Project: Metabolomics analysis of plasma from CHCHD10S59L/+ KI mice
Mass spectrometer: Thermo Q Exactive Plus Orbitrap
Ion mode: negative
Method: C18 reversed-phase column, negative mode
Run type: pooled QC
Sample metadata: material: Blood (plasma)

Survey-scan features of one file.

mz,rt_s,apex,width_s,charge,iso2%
307.085,51,5.4e5,3,-,-
139.983,51,5.2e5,3,-,-
338.888,51,4.4e5,2,-,-
307.064,51,3.6e5,2,-,-
121.038,51,3.5e5,3,-,-
301.009,51,3.5e5,2,-,-
227.077,51,3.0e5,3,-,-
173.092,51,2.9e5,2,-,-
72.008,51,2.8e5,4,-,-
321.935,51,2.6e5,3,-,-
253.948,51,2.4e5,3,-,-
265.995,51,2.3e5,2,-,-
311.110,51,2.3e5,3,-,-
209.066,51,2.3e5,4,-,-
373.099,51,2.1e5,2,-,-
341.109,51,2.0e5,4,-,-
239.972,51,1.9e5,2,-,-
374.032,51,1.7e5,2,-,-
299.098,51,1.6e5,2,-,-
354.152,51,9.7e5,3,-,-
331.014,51,8.7e5,2,-,-
214.048,51,6.8e5,4,-,-
346.988,51,6.7e5,2,-,-
270.901,51,5.4e5,3,-,-
125.006,51,5.3e5,4,-,-
129.018,51,4.6e5,3,-,-
311.927,51,4.5e5,2,-,-
250.093,51,4.3e5,2,-,-
215.991,51,3.8e5,2,-,-
107.034,51,3.7e5,2,-,-
334.038,51,3.6e5,2,-,-
279.027,51,3.4e5,2,-,-
350.012,51,3.4e5,2,-,-
418.038,51,3.0e5,3,-,-
180.033,51,2.7e5,2,-,-
240.998,51,2.5e5,2,-,-
74.023,51,2.5e5,3,-,-
410.036,51,2.4e5,3,-,-
108.011,51,2.4e5,2,-,-
300.082,51,2.1e5,3,-,-
306.088,51,2.0e5,2,-,-
189.087,52,9.3e5,2,-,-
359.120,52,7.3e5,5,-,-
309.032,52,6.1e5,2,-,-
389.134,52,5.3e5,2,-,-
255.072,52,4.8e5,2,-,-
312.131,52,3.9e5,3,-,-
244.963,52,3.9e5,2,-,-
187.108,52,3.6e5,2,-,-
344.984,52,3.1e5,2,-,-
360.957,52,2.3e5,2,-,-
292.970,52,2.2e5,2,-,-
432.993,52,2.1e5,1,-,-
318.009,52,2.0e5,2,-,-
125.003,52,1.8e5,4,-,-
266.089,52,1.6e5,2,-,-
317.980,52,8.9e5,2,-,-
280.104,52,8.8e5,2,-,-
287.050,52,8.7e5,2,-,-
114.030,52,8.7e5,2,-,-
254.927,52,8.6e5,3,-,-
250.021,52,7.8e5,2,-,-
271.067,52,7.6e5,2,-,-
387.115,52,6.6e5,3,-,-
295.953,52,6.2e5,2,-,-
339.141,52,5.9e5,3,-,-
169.985,52,5.2e5,2,-,-
278.093,52,4.6e5,1,-,-
422.060,52,4.1e5,2,-,-
308.099,52,4.1e5,2,-,-
148.024,52,3.5e5,3,-,-
396.955,52,3.5e5,2,-,-
126.011,52,3.5e5,5,-,-
357.933,52,3.4e5,2,-,-
303.024,52,3.2e5,1,-,-
169.061,52,3.1e5,2,-,-
267.073,52,3.0e5,3,-,-
103.039,52,2.8e5,3,-,-
341.959,52,2.8e5,2,-,-
336.142,52,2.7e5,2,-,-
133.026,52,2.4e5,1,-,-
363.941,52,2.2e5,2,-,-
186.938,52,1.7e5,3,-,-
232.944,52,1.1e6,2,-,-
91.002,52,7.2e5,2,-,-
248.918,52,5.7e5,2,-,-
188.103,52,5.6e5,1,-,-
285.096,52,5.5e5,3,-,-
393.930,52,4.7e5,2,-,-
114.018,52,4.6e5,2,-,-
409.904,52,3.8e5,2,-,-
323.979,52,3.7e5,5,-,-
265.021,52,3.5e5,2,-,-
190.072,52,3.5e5,1,-,-
296.992,52,3.4e5,2,-,-
306.898,52,2.8e5,2,-,-
547.169,52,2.7e5,3,-,-
340.125,52,2.7e5,1,-,-
103.919,52,2.7e5,6,-,-
259.940,52,2.3e5,3,-,-
353.157,52,2.1e5,2,-,-
258.085,52,2.1e5,2,-,-
447.063,52,2.0e5,2,-,-
111.019,52,1.7e5,4,-,-
286.875,52,1.7e5,2,-,-
424.032,52,1.1e6,1,1,-
118.926,52,1.1e6,3,-,-
243.966,52,9.4e5,3,-,-
196.072,52,8.8e5,1,-,-
68.994,52,8.8e5,3,-,-
345.021,52,5.8e5,3,-,-
238.910,52,3.7e5,1,-,-
322.872,52,3.4e5,1,-,-
61.987,52,3.4e5,2,-,-
141.066,52,3.1e5,2,-,-
145.097,52,3.1e5,1,-,-
484.965,52,3.1e5,2,-,-
175.024,52,3.0e5,4,-,-
368.878,52,2.4e5,1,-,-
360.995,52,2.3e5,2,-,-
89.034,52,2.3e5,2,-,-
133.025,52,2.2e5,3,-,-
516.952,52,1.8e5,2,-,-
384.000,52,1.8e5,3,-,-
147.048,52,1.7e5,4,-,-
427.922,53,1.1e6,1,-,-
300.890,53,9.9e5,2,-,-
223.046,53,8.2e5,3,-,-
371.948,53,7.9e5,2,-,-
163.024,53,7.7e5,4,-,-
282.919,53,7.1e5,2,-,-
267.963,53,7.0e5,3,-,-
449.904,53,4.6e5,1,-,-
368.060,53,4.2e5,1,-,-
402.878,53,4.1e5,2,-,-
136.006,53,4.1e5,2,-,-
312.995,53,3.7e5,3,-,-
162.040,53,3.4e5,2,-,-
358.870,53,2.7e5,1,-,-
529.863,53,2.3e5,2,-,-
341.944,53,2.2e5,2,-,-
170.056,53,2.0e5,2,-,-
100.925,53,1.9e5,4,-,-
111.008,53,1.8e5,6,-,-
145.923,53,1.7e5,2,-,-
272.066,53,1.7e5,1,-,-
313.020,53,1.6e5,1,-,-
274.105,53,1.0e6,2,-,-
456.847,53,9.9e5,2,-,-
176.056,53,7.8e5,3,-,-
353.090,53,7.3e5,2,-,-
132.922,53,6.5e5,2,-,-
592.780,53,5.5e5,2,-,-
500.855,53,5.2e5,1,-,-
113.925,53,5.0e5,2,-,-
466.813,53,4.6e5,1,-,-
103.002,53,4.6e5,2,-,-
387.923,53,4.4e5,2,-,-
273.025,53,4.2e5,1,-,-
452.050,53,3.9e5,1,-,-
133.013,53,3.8e5,2,-,-
318.877,53,3.8e5,2,-,-
185.056,53,3.8e5,4,-,-
241.892,53,3.4e5,1,-,-
352.094,53,3.3e5,1,-,-
332.878,53,2.5e5,2,-,-
319.055,53,2.4e5,2,-,-
236.887,53,2.4e5,2,-,-
620.814,53,2.3e5,1,-,-
147.029,53,2.1e5,4,-,-
192.051,53,1.8e5,2,-,-
318.060,53,1.7e5,2,-,-
333.060,53,1.0e6,2,-,-
381.085,53,1.0e6,2,-,-
169.954,53,9.2e5,1,-,-
197.894,53,9.2e5,1,-,-
532.842,53,9.1e5,1,-,-
570.798,53,8.8e5,1,-,-
554.824,53,7.9e5,1,-,-
324.094,53,7.8e5,2,1,-
221.984,53,7.1e5,1,-,-
380.006,53,7.0e5,2,-,-
548.816,53,7.0e5,1,-,-
382.105,53,6.9e5,1,-,-
357.000,53,6.1e5,1,-,-
231.062,53,5.9e5,2,-,-
231.955,53,5.3e5,1,-,-
668.775,53,5.2e5,1,-,-
349.966,53,5.0e5,2,-,-
102.956,53,4.7e5,2,-,-
488.795,53,4.3e5,2,-,-
690.758,53,4.3e5,1,-,-
586.772,53,4.1e5,1,-,-
182.012,53,4.1e5,1,-,-
652.801,53,3.9e5,1,-,-
397.080,53,3.9e5,2,-,-
576.806,53,3.6e5,1,-,-
258.039,53,3.5e5,1,-,-
405.092,53,3.2e5,2,-,-
354.860,53,3.2e5,2,-,-
